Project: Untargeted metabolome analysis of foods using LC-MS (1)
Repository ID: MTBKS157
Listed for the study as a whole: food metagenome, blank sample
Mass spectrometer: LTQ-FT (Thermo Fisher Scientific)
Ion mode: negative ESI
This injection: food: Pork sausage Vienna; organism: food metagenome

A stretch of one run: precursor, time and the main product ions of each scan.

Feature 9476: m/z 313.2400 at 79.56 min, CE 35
295.290   1.000, 201.089   0.424, 277.320   0.348, 171.129   0.146, 269.196   0.112, 183.188   0.093, 298.217   0.063, 285.156   0.061, 251.278   0.059, 253.194   0.057, 297.299   0.055, 249.088   0.049, 197.173   0.046, 296.266   0.045

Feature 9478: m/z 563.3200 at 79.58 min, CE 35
502.319   1.000, 503.346   0.620

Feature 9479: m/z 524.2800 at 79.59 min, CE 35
327.258   1.000, 283.296   0.765, 488.263   0.330, 486.146   0.288, 437.369   0.243, 464.360   0.168, 470.417   0.126, 229.238   0.072, 506.376   0.056, 195.964   0.048, 191.140   0.044, 467.859   0.040, 478.349   0.039, 509.155   0.034

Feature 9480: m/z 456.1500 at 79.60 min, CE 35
202.818   1.000, 200.878   0.250, 202.051   0.238, 441.183   0.217, 419.441   0.197, 420.302   0.190, 421.250   0.160, 440.235   0.094, 220.893   0.081, 217.838   0.061, 203.946   0.061, 437.174   0.059, 442.359   0.058, 411.385   0.048

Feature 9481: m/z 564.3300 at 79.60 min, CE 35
504.458   1.000, 503.505   0.401, 528.175   0.071, 502.356   0.047

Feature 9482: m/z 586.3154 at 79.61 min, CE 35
526.357   1.000, 550.331   0.064, 568.314   0.044

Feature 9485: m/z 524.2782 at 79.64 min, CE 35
327.250   1.000, 283.341   0.654, 486.079   0.214, 437.406   0.167, 488.298   0.152, 464.350   0.077, 487.691   0.065, 196.087   0.050, 229.140   0.046, 191.211   0.042, 478.430   0.034, 468.309   0.030

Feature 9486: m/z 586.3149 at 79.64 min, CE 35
526.404   1.000, 550.135   0.043, 542.071   0.033, 500.410   0.032

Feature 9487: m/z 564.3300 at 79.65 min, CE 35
504.431   1.000, 503.464   0.184, 528.193   0.072, 502.614   0.051, 468.248   0.044

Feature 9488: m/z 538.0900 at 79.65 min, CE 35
502.112   1.000, 500.045   0.558, 478.510   0.498, 493.376   0.217, 501.013   0.182, 281.889   0.133, 519.520   0.121, 482.019   0.117, 448.079   0.107, 492.061   0.087, 495.219   0.086, 522.099   0.085, 446.280   0.081, 246.029   0.078

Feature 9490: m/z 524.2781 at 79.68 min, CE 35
327.349   1.000, 437.433   0.149, 488.131   0.141, 486.136   0.110, 196.084   0.089, 229.090   0.060, 214.035   0.056, 191.227   0.049

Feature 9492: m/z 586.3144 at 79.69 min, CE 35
526.391   1.000, 550.252   0.031

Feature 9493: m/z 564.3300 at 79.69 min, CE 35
504.364   1.000, 503.577   0.282, 527.883   0.052

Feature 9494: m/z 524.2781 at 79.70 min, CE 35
327.227   1.000, 283.288   0.569, 328.367   0.312, 437.385   0.096, 196.112   0.083, 487.173   0.047, 488.978   0.039, 214.077   0.038

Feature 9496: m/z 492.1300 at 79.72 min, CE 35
456.298   1.000, 454.240   0.438, 455.242   0.202

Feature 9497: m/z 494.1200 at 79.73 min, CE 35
456.220   1.000, 458.228   0.629, 457.254   0.339, 455.331   0.192

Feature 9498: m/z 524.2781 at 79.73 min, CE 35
327.286   1.000, 283.281   0.770, 328.390   0.276, 284.292   0.178, 229.167   0.075, 196.131   0.062, 437.293   0.056, 191.211   0.049

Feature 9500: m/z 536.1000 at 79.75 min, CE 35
500.053   1.000, 498.166   0.113, 446.193   0.090, 280.114   0.074, 476.185   0.063, 518.669   0.062, 244.024   0.059, 481.879   0.050, 491.593   0.050, 492.453   0.039, 426.176   0.039, 220.829   0.037, 448.008   0.036, 507.139   0.036

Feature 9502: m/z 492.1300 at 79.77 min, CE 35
456.259   1.000, 454.207   0.513, 455.423   0.365

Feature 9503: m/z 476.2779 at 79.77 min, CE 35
279.260   1.000

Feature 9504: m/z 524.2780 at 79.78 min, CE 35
327.270   1.000, 283.276   0.703, 328.306   0.221, 284.272   0.195, 214.155   0.078, 196.046   0.059, 229.225   0.049, 437.320   0.041, 191.206   0.035

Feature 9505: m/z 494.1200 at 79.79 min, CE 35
456.213   1.000, 457.254   0.535, 458.175   0.530, 455.207   0.254

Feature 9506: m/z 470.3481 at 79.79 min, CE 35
434.246   1.000, 435.367   0.174, 452.235   0.113, 456.178   0.076, 217.858   0.048, 358.230   0.037, 202.792   0.036

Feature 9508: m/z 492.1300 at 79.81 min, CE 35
456.198   1.000, 454.198   0.498, 455.254   0.325

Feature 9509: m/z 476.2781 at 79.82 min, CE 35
279.242   1.000

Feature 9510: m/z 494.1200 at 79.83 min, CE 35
456.246   1.000, 458.236   0.759, 457.184   0.325, 455.309   0.188

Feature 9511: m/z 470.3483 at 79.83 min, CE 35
434.214   1.000, 435.226   0.366, 432.219   0.108, 452.184   0.081, 455.255   0.055, 424.019   0.053, 426.440   0.050, 204.012   0.046, 281.258   0.046, 456.240   0.045, 443.210   0.039, 371.078   0.032, 385.238   0.031

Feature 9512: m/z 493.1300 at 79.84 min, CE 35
456.273   1.000, 457.195   0.483, 454.230   0.457, 455.422   0.396

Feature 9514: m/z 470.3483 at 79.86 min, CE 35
434.255   1.000, 435.389   0.172, 281.336   0.142, 426.175   0.077, 217.861   0.076, 424.088   0.076, 451.917   0.067, 432.324   0.067, 427.414   0.065, 396.346   0.061, 455.272   0.051, 204.836   0.039, 399.128   0.035, 456.340   0.032

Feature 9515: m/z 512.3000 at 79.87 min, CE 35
452.408   1.000

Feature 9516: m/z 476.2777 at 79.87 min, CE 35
279.288   1.000

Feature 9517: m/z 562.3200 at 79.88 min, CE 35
502.274   1.000

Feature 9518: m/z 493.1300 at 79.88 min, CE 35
456.254   1.000, 457.217   0.762, 454.246   0.456, 455.269   0.327, 458.217   0.049

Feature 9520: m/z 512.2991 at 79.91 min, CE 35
452.399   1.000

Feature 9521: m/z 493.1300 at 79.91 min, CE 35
457.301   1.000, 456.258   0.880, 454.258   0.416, 455.228   0.414, 458.237   0.056, 403.385   0.030

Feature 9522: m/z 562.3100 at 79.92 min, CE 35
502.336   1.000, 277.315   0.071, 526.161   0.039, 503.191   0.037, 544.192   0.034

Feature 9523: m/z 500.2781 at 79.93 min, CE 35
277.197   1.000, 303.288   0.902, 259.318   0.092, 217.160   0.070, 260.278   0.063, 486.426   0.055, 483.219   0.048, 484.082   0.041, 213.931   0.041, 464.973   0.033, 146.035   0.032

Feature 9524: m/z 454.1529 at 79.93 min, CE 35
200.866   1.000, 439.253   0.267, 407.410   0.175, 228.166   0.116, 408.404   0.085, 227.259   0.080, 419.232   0.078, 418.209   0.064, 434.819   0.063, 416.251   0.057, 215.991   0.052, 435.865   0.047, 437.123   0.034, 438.140   0.032

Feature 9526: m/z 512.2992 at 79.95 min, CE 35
452.314   1.000

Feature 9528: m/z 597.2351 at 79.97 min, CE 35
553.201   1.000, 358.380   0.110, 525.350   0.045

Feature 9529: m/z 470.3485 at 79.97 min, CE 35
435.220   1.000, 436.223   0.460, 434.328   0.453, 456.406   0.257, 425.366   0.151, 453.285   0.128, 264.943   0.121, 413.407   0.116, 452.221   0.074, 385.162   0.071, 411.238   0.062, 359.339   0.060, 444.031   0.059, 393.274   0.057

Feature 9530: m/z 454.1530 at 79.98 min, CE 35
200.794   1.000, 439.124   0.349, 407.365   0.141, 227.145   0.119, 419.204   0.110, 228.261   0.085, 257.075   0.065, 408.225   0.057, 436.189   0.053, 219.218   0.038, 229.752   0.037, 201.916   0.031, 418.348   0.030

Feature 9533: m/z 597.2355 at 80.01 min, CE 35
553.266   1.000, 358.193   0.146

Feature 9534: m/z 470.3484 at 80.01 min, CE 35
435.268   1.000, 434.131   0.702, 436.440   0.589, 425.179   0.181, 456.340   0.152, 438.189   0.143, 453.095   0.128, 416.932   0.092, 385.113   0.083, 454.242   0.079, 426.454   0.077, 219.956   0.069, 385.986   0.059, 444.071   0.059

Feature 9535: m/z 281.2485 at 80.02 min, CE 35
245.939   1.000, 263.145   0.682, 236.943   0.343, 265.044   0.309, 243.939   0.279, 263.944   0.241, 239.146   0.232, 244.747   0.180, 235.055   0.119, 267.244   0.101, 213.045   0.098, 223.043   0.070, 266.189   0.061, 205.118   0.055

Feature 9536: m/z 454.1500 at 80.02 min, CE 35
200.911   1.000, 439.214   0.280, 228.229   0.222, 407.430   0.094, 227.202   0.091, 215.956   0.081, 408.355   0.072, 419.393   0.070, 417.332   0.055, 418.478   0.052, 256.933   0.041, 409.362   0.031

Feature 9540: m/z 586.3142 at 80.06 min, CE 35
526.340   1.000, 500.270   0.062

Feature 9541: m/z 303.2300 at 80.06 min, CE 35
259.214   1.000, 285.245   0.208

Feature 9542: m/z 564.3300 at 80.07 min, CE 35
504.370   1.000, 503.679   0.132, 528.305   0.054

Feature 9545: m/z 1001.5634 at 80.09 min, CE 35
795.209   1.000, 331.049   0.528, 861.108   0.295, 704.388   0.287, 965.387   0.225, 413.241   0.209, 361.173   0.209, 983.575   0.157, 712.699   0.117

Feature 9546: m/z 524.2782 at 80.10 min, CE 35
327.323   1.000, 283.296   0.836, 437.346   0.257, 488.202   0.177, 486.095   0.135, 464.359   0.091, 196.124   0.065, 229.169   0.050, 478.285   0.049, 507.305   0.046, 214.013   0.046, 191.130   0.041, 436.206   0.038, 506.208   0.034

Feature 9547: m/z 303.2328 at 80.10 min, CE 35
259.246   1.000, 285.255   0.209, 205.239   0.187

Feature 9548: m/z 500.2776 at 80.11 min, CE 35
304.279   1.000, 303.288   0.315, 305.371   0.231, 260.319   0.090

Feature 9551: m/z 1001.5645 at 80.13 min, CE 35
971.494   1.000, 958.417   0.568

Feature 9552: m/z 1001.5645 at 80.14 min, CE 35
500.310   1.000, 967.153   0.706, 918.169   0.297

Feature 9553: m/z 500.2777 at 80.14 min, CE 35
304.287   1.000, 303.342   0.339, 305.365   0.172, 260.292   0.091

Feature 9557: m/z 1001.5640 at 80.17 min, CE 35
477.390   1.000, 955.078   0.862, 932.983   0.654, 670.383   0.281

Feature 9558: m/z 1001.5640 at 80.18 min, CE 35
584.253   1.000, 309.258   0.444, 943.349   0.387, 303.346   0.180, 592.401   0.150, 887.683   0.150, 500.015   0.139

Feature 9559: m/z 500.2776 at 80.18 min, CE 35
304.291   1.000, 303.332   0.354, 305.372   0.241, 260.303   0.092

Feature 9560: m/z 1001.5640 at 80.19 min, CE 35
479.442   1.000, 959.063   0.759, 942.453   0.237

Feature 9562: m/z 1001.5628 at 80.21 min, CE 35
501.507   1.000, 817.396   0.470, 783.604   0.433

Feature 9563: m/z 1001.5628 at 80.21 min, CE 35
547.170   1.000, 328.326   0.983, 750.367   0.980, 867.422   0.911, 931.562   0.819, 942.094   0.794, 770.512   0.753

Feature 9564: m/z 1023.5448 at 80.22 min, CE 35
500.278   1.000, 303.316   0.140

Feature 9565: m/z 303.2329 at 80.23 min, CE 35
260.299   1.000, 286.177   0.185, 206.223   0.169, 285.261   0.139, 205.252   0.135, 268.158   0.031

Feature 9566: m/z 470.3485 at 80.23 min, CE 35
434.252   1.000, 435.282   0.179, 452.325   0.141, 281.260   0.125, 432.364   0.072, 413.305   0.055, 453.279   0.055, 427.233   0.053, 455.311   0.051, 426.522   0.050, 410.246   0.043, 357.142   0.042, 433.272   0.036

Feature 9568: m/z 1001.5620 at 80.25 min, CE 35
931.612   1.000, 502.571   0.624, 985.197   0.624, 696.393   0.598, 736.539   0.235

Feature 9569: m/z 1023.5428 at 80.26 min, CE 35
500.372   1.000, 303.221   0.131

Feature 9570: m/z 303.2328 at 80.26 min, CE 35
260.302   1.000, 259.310   0.639, 285.249   0.189, 286.244   0.166, 206.105   0.127, 205.121   0.107, 267.264   0.031

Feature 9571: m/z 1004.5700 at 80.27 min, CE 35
500.418   1.000, 903.018   0.141, 960.020   0.078, 985.902   0.065, 344.253   0.053, 990.644   0.049

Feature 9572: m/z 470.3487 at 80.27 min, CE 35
434.325   1.000, 455.086   0.140, 452.296   0.119, 435.310   0.115, 433.310   0.090, 281.126   0.068, 426.415   0.065, 456.486   0.040, 380.350   0.030

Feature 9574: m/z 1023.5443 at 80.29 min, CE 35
500.352   1.000, 303.298   0.125

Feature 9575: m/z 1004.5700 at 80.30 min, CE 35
500.316   1.000, 645.162   0.398, 941.958   0.212, 960.941   0.169, 581.182   0.152, 453.202   0.147, 502.491   0.066, 985.568   0.049

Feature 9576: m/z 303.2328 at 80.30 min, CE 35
260.304   1.000, 259.307   0.401, 286.306   0.131, 206.113   0.123, 285.327   0.115, 205.136   0.096, 267.281   0.033

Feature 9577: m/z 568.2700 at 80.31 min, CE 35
500.346   1.000, 532.116   0.053, 508.502   0.049

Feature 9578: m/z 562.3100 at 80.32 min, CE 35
502.404   1.000

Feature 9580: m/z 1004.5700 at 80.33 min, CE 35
500.481   1.000, 986.340   0.288, 942.360   0.257, 303.260   0.142

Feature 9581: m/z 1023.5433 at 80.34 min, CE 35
500.309   1.000, 501.398   0.578, 303.363   0.191, 304.325   0.189

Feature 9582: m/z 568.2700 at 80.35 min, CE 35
500.307   1.000, 508.532   0.083, 532.186   0.048

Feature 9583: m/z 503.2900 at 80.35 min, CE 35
305.288   1.000, 304.273   0.660, 303.277   0.421, 306.362   0.223, 260.270   0.101, 277.293   0.098, 259.238   0.074, 468.091   0.041, 278.336   0.032

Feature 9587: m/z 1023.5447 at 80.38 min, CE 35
501.309   1.000, 500.259   0.993, 304.265   0.067, 739.553   0.038

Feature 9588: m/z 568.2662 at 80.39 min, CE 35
500.285   1.000, 508.376   0.083, 532.115   0.057

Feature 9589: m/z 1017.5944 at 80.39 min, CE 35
500.395   1.000, 516.301   0.126, 303.193   0.117, 854.146   0.097, 501.031   0.064, 843.502   0.048, 999.265   0.042

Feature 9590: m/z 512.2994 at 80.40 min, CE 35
452.321   1.000

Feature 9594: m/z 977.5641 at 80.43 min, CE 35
500.183   1.000, 931.384   0.893, 912.960   0.219, 794.817   0.144, 569.282   0.136

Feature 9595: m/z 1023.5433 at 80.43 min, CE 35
500.314   1.000, 501.385   0.775, 303.297   0.099, 982.892   0.059, 962.422   0.053, 963.340   0.040, 568.951   0.037

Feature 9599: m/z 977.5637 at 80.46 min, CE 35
500.446   1.000, 447.287   0.918, 930.586   0.778, 788.320   0.669, 537.085   0.603, 931.441   0.592, 559.476   0.436, 574.847   0.388, 874.514   0.365, 577.944   0.337, 899.723   0.293, 958.723   0.234, 475.963   0.219, 857.517   0.142

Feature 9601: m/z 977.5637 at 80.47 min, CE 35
477.264   1.000, 645.515   0.998, 959.663   0.987, 501.338   0.884, 500.505   0.850, 590.323   0.849, 942.833   0.638, 689.129   0.584, 934.099   0.438, 802.288   0.425, 918.354   0.373, 507.447   0.340, 374.323   0.302, 801.367   0.286

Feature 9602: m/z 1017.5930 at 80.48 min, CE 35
500.310   1.000, 516.119   0.194, 306.144   0.128, 477.223   0.099, 305.342   0.094, 854.491   0.077, 929.474   0.076, 933.450   0.071, 931.587   0.054

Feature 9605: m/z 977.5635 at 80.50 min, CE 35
500.527   1.000, 476.220   0.645, 668.307   0.405, 719.240   0.385, 601.136   0.318, 614.538   0.253, 931.100   0.240, 477.090   0.167, 912.806   0.100, 409.377   0.100, 932.507   0.098, 782.629   0.081, 585.713   0.079, 780.506   0.072

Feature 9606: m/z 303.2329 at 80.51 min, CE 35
259.253   1.000, 285.273   0.156, 205.221   0.151

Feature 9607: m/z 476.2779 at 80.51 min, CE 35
279.257   1.000, 280.270   0.724
